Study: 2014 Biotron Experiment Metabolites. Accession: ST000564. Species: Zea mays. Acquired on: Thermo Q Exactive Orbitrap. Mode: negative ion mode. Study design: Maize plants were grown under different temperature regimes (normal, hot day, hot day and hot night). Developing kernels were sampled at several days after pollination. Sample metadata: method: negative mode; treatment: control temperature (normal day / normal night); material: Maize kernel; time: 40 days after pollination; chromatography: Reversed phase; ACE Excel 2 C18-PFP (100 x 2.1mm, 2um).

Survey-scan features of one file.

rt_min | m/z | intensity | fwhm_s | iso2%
0.11 | 72.9924 | 1.5e5 | 16 | -
0.11 | 98.0243 | 1.5e5 | 40 | -
0.11 | 96.0087 | 9.5e4 | 23 | -
0.11 | 110.0245 | 8.6e4 | 33 | -
0.11 | 130.0144 | 7.5e4 | 7 | -
0.11 | 135.0199 | 7.2e4 | 15 | -
0.11 | 126.0196 | 6.3e4 | 19 | -
0.11 | 103.0033 | 5.6e4 | 6 | -
0.11 | 103.0397 | 5.6e4 | 7 | -
0.11 | 129.9757 | 5.5e4 | 33 | -
0.11 | 138.0196 | 4.1e4 | 11 | -
0.11 | 142.9466 | 3.4e4 | 34 | -
0.11 | 186.9391 | 3.2e4 | 31 | -
0.12 | 127.9989 | 5.4e4 | 11 | -
0.12 | 115.0148 | 7.8e4 | 37 | -
0.14 | 124.9835 | 4.9e4 | 32 | -
0.14 | 92.9275 | 3.3e4 | 21 | -
0.15 | 98.9751 | 5.7e4 | 5 | -
0.15 | 234.9118 | 4.5e4 | 27 | -
0.15 | 178.8838 | 3.0e4 | 18 | -
0.15 | 223.0503 | 2.8e4 | 6 | -
0.16 | 166.9240 | 1.0e5 | 32 | -
0.16 | 102.0194 | 3.7e4 | 16 | -
0.16 | 116.0351 | 3.5e4 | 17 | -
0.16 | 146.9610 | 2.1e5 | 33 | -
0.16 | 154.9282 | 8.5e4 | 32 | -
0.16 | 139.0035 | 3.1e4 | 22 | -
0.17 | 115.9907 | 4.9e4 | 10 | -
0.17 | 322.8976 | 3.2e4 | 15 | -
0.18 | 118.9985 | 7.4e4 | 32 | -
0.18 | 97.0039 | 5.5e4 | 15 | -
0.18 | 90.9918 | 4.9e4 | 11 | -
0.18 | 103.0146 | 1.2e5 | 24 | -
0.18 | 75.0081 | 1.1e5 | 24 | -
0.18 | 186.0016 | 5.2e4 | 27 | -
0.18 | 101.9749 | 3.6e4 | 23 | -
0.18 | 153.9466 | 3.0e4 | 14 | -
0.19 | 232.9023 | 8.4e4 | 32 | -
0.19 | 203.0341 | 3.0e4 | 10 | -
0.19 | 216.9289 | 3.0e4 | 31 | -
